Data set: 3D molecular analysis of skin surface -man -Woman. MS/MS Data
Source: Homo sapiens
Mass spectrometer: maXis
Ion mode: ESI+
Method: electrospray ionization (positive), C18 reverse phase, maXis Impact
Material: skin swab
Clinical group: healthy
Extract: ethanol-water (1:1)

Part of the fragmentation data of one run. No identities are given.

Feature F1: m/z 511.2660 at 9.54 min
135.0000	1517
142.9387	3125
163.1648	3035
187.1501	3394
208.1718	3481
268.9618	5000
270.9826	3303
307.8572	3303
309.9933	4731
311.0008	2411
311.1518	2322
327.1997	3840
387.1402	3303
410.6562	893
423.4622	893
427.1354	3660
443.2305	3840
464.4185	1339
469.3292	2590
470.3256	2053
476.2918	4106
502.8819	2947
507.8120	2769
508.2156	2053
508.3212	2590
508.3637	3572
508.7990	3750
509.1537	3215
509.1852	3035
509.2346	2322
509.3513	4019
509.3918	10000

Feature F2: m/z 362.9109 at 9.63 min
90.9817	2534
107.8751	1428
119.8672	1981
129.9880	1705
158.9633	10000
201.8550	922
204.1112	876
211.8427	1106
226.9513	8711
227.1635	599
227.9740	1613
228.9637	2305
289.1034	1383
294.9391	1060
296.0064	1797
298.3359	829
301.8419	461
323.1976	1936
356.9774	599
359.1653	784
360.3695	1245
361.0839	2074
361.1212	1981
361.1454	1936
361.2011	2305
361.2351	1383

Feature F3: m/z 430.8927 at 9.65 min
90.9817	1421
151.0806	956
158.9651	1912
186.0895	1163
226.9510	10000
227.9507	853
228.9547	1240
233.1655	1421
292.9329	801
294.9451	853
299.1476	388
311.2926	982
319.9073	1344
336.9214	878
359.1841	1008
362.1851	1008
362.9209	1163
375.2115	1680
389.8656	982
412.4439	362
428.2953	1137
428.4847	878
429.2542	1240
429.3199	853
429.3585	1163

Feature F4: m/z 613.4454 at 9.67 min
135.0067	3604
161.1245	2789
186.0840	3061
226.9548	2654
236.2203	3129
242.0056	2994
265.9701	2654
270.9760	7209
273.0267	2925
305.2466	2517
337.2611	2925
339.9674	2925
362.9315	2858
406.9534	5442
406.9976	3675
411.3129	2925
422.3276	3061
437.1834	2654
451.3738	4013
467.3815	2517
481.2723	2654
509.4368	3265
514.9303	3198
533.7732	2654
546.8924	3129
567.4637	4083
568.4664	2585
582.9413	4967
583.4514	3742
603.5016	2858
609.8150	3265
610.8918	3879
611.4150	2789
611.4677	10000
611.5356	2721
611.7430	3809

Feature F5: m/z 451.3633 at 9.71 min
85.1134	4310
246.9592	2277
294.8158	2034
312.9930	2277
318.3924	5126
326.9900	2034
353.2942	2196
363.1398	3336
369.2980	3985
381.3039	10000
382.2985	2846
401.4597	2929
404.0957	1789
412.7710	2846
448.2291	4474
448.3723	1057
448.8149	1708
449.1902	2115
449.2661	2522
449.3804	2766
449.7092	813

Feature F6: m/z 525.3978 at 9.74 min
109.1063	4769
119.0906	3954
132.0997	4185
251.0197	5350
274.0273	2790
296.0440	3256
320.8619	4535
370.2359	3954
383.2374	3838
386.1767	3023
388.8563	7558
391.0295	3140
406.2271	4650
417.8856	5115
430.9145	3954
451.3823	5815
455.2593	10000
457.1977	2790
457.8532	4650
477.5120	3954
485.3500	3488
493.7205	4419
504.5021	5465
508.9461	4885
510.4962	4419
522.3450	4885
522.4633	5115
522.5679	3140
523.0821	4185
523.2415	3719
523.5875	8719
523.8380	3838

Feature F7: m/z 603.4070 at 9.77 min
135.0062	7908
158.9696	5670
197.9772	6864
226.9526	5969
252.0838	7309
265.9738	7161
317.1692	5969
319.2033	7908
333.9555	5522
353.8188	6117
362.9267	6117
429.3179	5818
430.9355	8506
435.8370	7161
466.8918	7309
470.1398	5522
476.3393	5818
499.8870	5522
529.4334	7611
533.3972	5670
537.9202	5670
552.8621	5670
566.9041	5371
587.5347	6266
598.9304	6568
599.4857	7161
600.4650	6716
600.9266	7013
600.9401	10000
601.2460	5818
601.4293	7908
601.4965	8056
601.8871	7309

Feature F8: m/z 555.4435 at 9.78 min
174.0317	10000
216.9231	6052
226.9501	6052
259.1248	4867
268.9583	5262
270.9717	5657
287.1479	3553
311.9314	6052
352.9098	3553
363.9337	3421
371.1714	4867
418.1141	2236
420.8900	3948
422.8806	5000
423.8921	5262
429.3385	4078
469.0444	2895
485.2193	4738
487.4005	4605
514.5654	1841
521.3639	6712
525.8586	6314
541.3182	7502
549.8667	2631
551.1041	2236
552.3522	10000
552.4036	4605
552.5439	5919
552.6469	7761
553.2412	4343
553.3067	8026
553.3898	6841

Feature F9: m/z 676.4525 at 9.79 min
128.9171	4645
135.0082	7023
158.9646	5358
198.9387	4762
226.9527	8691
264.8390	5358
270.9763	9765
271.9792	7023
290.1672	4883
334.9525	5000
362.9131	7499
430.9026	5238
430.9315	6547
439.1628	4645
474.9334	5596
474.9682	5954
515.9069	5000
516.0245	5596
525.9131	5120
537.9246	10000
537.9616	6905
538.9144	6312
540.9016	7622
542.9559	5238
582.9512	5238
587.6407	4762
587.7516	5358
605.8956	5596
609.4549	5358
610.8975	9407
616.4833	4645
653.0010	4645
672.9284	7622

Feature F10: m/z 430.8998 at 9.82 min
98.1328	882
156.9836	602
158.0175	946
158.9690	1420
184.9106	731
207.0018	817
226.9526	10000
227.0707	409
227.9590	2216
227.9628	2043
228.9646	1075
294.9389	1053
302.7626	1226
309.2657	538
312.2934	882
362.9303	1720
388.1743	409
415.2703	774
428.2422	710
428.3052	989
428.3492	624
429.1858	903
429.2173	989
429.3272	2861

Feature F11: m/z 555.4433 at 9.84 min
226.9536	6189
289.0594	5554
299.1718	5874
315.0035	5711
336.2387	6189
352.8870	5079
354.0356	6982
358.9655	5874
381.0978	9837
396.0436	6982
421.9149	6031
423.1339	5079
428.0730	8094
452.4529	7139
452.7916	6504
461.0656	4919
461.2708	7139
467.9497	6824
475.3663	4919
488.3230	7937
501.0930	5079
506.9549	6667
507.0131	7617
508.8790	9680
511.3151	7302
520.3414	6982
525.0140	4919
532.7625	6824
551.8885	5874
552.2720	5236
552.3748	10000
552.6603	5396
553.2665	5554
553.3543	6824
553.6432	5396

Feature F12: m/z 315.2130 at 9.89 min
176.9395	7571
200.8549	4597
208.9937	7165
235.9333	4732
258.8462	5947
266.0614	6218
307.8814	4732
313.1839	4597
313.2132	10000
313.3268	2028

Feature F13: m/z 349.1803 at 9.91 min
94.0442	643
160.1309	951
213.0146	797
213.0495	900
243.1962	463
290.1060	129
307.2704	1003
317.7718	771
337.3565	309
347.1690	1182
347.2105	977
349.1841	10000

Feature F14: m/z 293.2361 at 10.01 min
160.1352	10000
161.1346	1792
226.9505	2452
273.2209	2264
291.2051	1556

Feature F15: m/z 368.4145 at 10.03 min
113.0598	8979
167.8186	4489
171.0228	5307
178.1272	6736
231.0885	9593
262.7086	6121
301.2026	4693
319.2882	6939
323.3979	3266
329.2419	10000
330.2407	6736
342.3383	2450
366.1689	5714
366.3441	3470

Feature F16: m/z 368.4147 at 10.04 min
138.0083	1087
159.1174	6956
166.1290	10000
167.1464	8041
250.1911	6737
301.2084	8696
301.2819	7174
324.3182	9126
329.2433	8696
329.3227	4348

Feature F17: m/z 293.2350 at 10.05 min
157.9172	722
158.9608	2460
160.1355	10000
161.1327	1444
161.1800	1069
164.1088	1337
173.0483	883
174.9357	1390
209.1372	829
226.9714	963
262.1154	668
273.2170	1230
274.2184	1337
291.2321	989

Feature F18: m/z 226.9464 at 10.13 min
117.0730	3101
139.9934	3101
143.9556	1860
147.0957	2637
155.9752	465
158.0975	3953
158.9666	10000
167.1516	2869
168.9653	1705
185.1080	3333
186.1139	2480
195.0977	3411
195.2061	1240
225.1493	1008

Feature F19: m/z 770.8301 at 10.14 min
83.0135	1145
158.9654	3535
162.9358	1246
207.9662	1852
209.1085	1179
226.9544	10000
228.9577	1482
253.0640	1179
265.9653	1212
270.9780	1953
290.0313	1179
294.9346	1549
310.0849	1179
314.8234	1212
336.0490	1246
362.9217	3569
430.9158	2020
474.9282	1683
498.8989	2357
537.7996	1718
565.1515	1179
566.8900	1582
601.2209	1515
634.8813	5352
634.9512	1246
635.8878	1313
636.8884	1381
702.8685	1750
721.9455	1785
725.5916	1549
725.8007	1750
736.8442	1482
750.3733	1448
766.4919	1346
767.6129	2087
768.5732	1482
